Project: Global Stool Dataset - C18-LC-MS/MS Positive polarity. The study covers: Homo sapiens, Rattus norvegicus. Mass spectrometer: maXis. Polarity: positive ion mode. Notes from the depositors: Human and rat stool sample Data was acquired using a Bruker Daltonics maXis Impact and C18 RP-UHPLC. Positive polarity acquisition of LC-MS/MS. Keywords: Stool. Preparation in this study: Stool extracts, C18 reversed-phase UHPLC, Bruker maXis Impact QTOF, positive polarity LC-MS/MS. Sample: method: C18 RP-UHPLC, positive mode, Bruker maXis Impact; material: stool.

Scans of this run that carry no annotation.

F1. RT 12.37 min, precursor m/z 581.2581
534.2621 ... 999
581.2577 ... 930
535.2646 ... 378
533.2552 ... 162
519.2370 ... 93
536.2686 ... 62
505.2256 ... 62
537.2616 ... 40
579.2961 ... 39
520.2403 ... 37
506.2258 ... 31
491.2418 ... 28
538.4019 ... 22
579.3476 ... 21

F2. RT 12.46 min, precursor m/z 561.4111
561.4116 ... 999
559.4099 ... 470
339.2540 ... 391
337.2336 ... 308
256.1141 ... 223
269.2247 ... 219
558.2551 ... 212
559.2593 ... 208
311.2162 ... 187
309.2790 ... 164
427.3574 ... 158
105.0687 ... 152
230.9442 ... 152
468.2271 ... 150

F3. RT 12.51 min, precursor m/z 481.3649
481.3625 ... 999
199.1499 ... 319
191.1799 ... 264
155.0123 ... 261
209.0657 ... 244
170.9998 ... 240
215.1742 ... 230
244.9396 ... 220
405.3526 ... 218
201.1584 ... 206
207.1842 ... 206
479.3387 ... 203
479.3046 ... 201
441.3601 ... 196

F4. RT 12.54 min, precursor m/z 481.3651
481.3639 ... 999
181.0560 ... 196
280.9607 ... 160
479.3437 ... 142
187.1484 ... 135
318.9853 ... 133
300.9897 ... 128
436.2712 ... 128
169.0212 ... 125
198.9274 ... 125
238.9294 ... 125
371.3095 ... 125
221.0894 ... 120
187.0260 ... 118

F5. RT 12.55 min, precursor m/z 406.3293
360.3197 ... 999
406.3314 ... 629
361.3268 ... 238
203.1758 ... 191
150.1320 ... 134
149.0235 ... 123
230.2018 ... 123
361.2856 ... 120
245.1575 ... 116
216.1871 ... 115
304.8159 ... 115
190.1680 ... 113
185.1308 ... 108
327.2324 ... 108

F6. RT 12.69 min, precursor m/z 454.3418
454.3403 ... 999
172.0474 ... 222
305.2811 ... 167
151.0756 ... 83
173.0530 ... 64
174.0638 ... 60
213.0860 ... 59
191.0021 ... 57
175.9940 ... 45
411.1755 ... 44
191.1175 ... 42
166.0708 ... 38
224.0280 ... 38
445.8260 ... 38

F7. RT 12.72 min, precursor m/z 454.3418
454.3425 ... 999
172.0497 ... 143
305.2792 ... 122
213.0874 ... 93
197.1243 ... 63
289.2471 ... 45
341.3036 ... 45
169.0857 ... 45
231.0107 ... 45
373.9571 ... 45
151.0765 ... 43
214.0908 ... 41
438.3229 ... 41
111.1149 ... 40

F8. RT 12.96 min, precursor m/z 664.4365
664.4357 ... 999
524.5061 ... 193
571.0711 ... 133
192.1107 ... 127
662.5479 ... 124
433.1539 ... 116
292.2226 ... 110
599.5621 ... 110
606.4542 ... 110
525.9156 ... 108
152.0694 ... 107
164.0372 ... 107
135.1177 ... 105
253.2273 ... 105

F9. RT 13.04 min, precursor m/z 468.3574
468.3580 ... 999
186.0656 ... 180
172.1150 ... 98
306.2835 ... 87
305.2801 ... 80
466.3694 ... 54
267.0959 ... 50
165.0930 ... 49
69.0409 ... 47
432.0256 ... 46
167.0757 ... 45
465.3658 ... 44
166.0917 ... 44
202.0299 ... 42

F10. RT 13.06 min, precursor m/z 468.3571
468.3563 ... 999
305.2820 ... 217
172.1155 ... 79
306.2873 ... 73
186.0639 ... 73
140.0688 ... 63
166.0917 ... 63
466.3365 ... 60
299.2127 ... 58
204.1060 ... 57
191.8326 ... 56
301.2172 ... 55
171.0376 ... 52
229.9483 ... 51

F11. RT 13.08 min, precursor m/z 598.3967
598.3949 ... 999
470.2627 ... 185
219.1370 ... 181
595.4310 ... 176
596.5048 ... 169
588.2707 ... 153
257.0373 ... 139
485.4230 ... 132
159.1180 ... 130
181.0987 ... 130
377.2621 ... 129
596.4500 ... 125
227.1028 ... 122
157.0914 ... 120

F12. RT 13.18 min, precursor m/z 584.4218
299.1379 ... 999
286.1280 ... 348
301.1542 ... 342
300.1435 ... 248
121.0996 ... 120
287.1356 ... 101
222.1634 ... 91
504.3637 ... 80
131.0862 ... 79
167.0900 ... 79
145.0999 ... 78
163.1103 ... 78
302.1556 ... 78
147.1191 ... 76
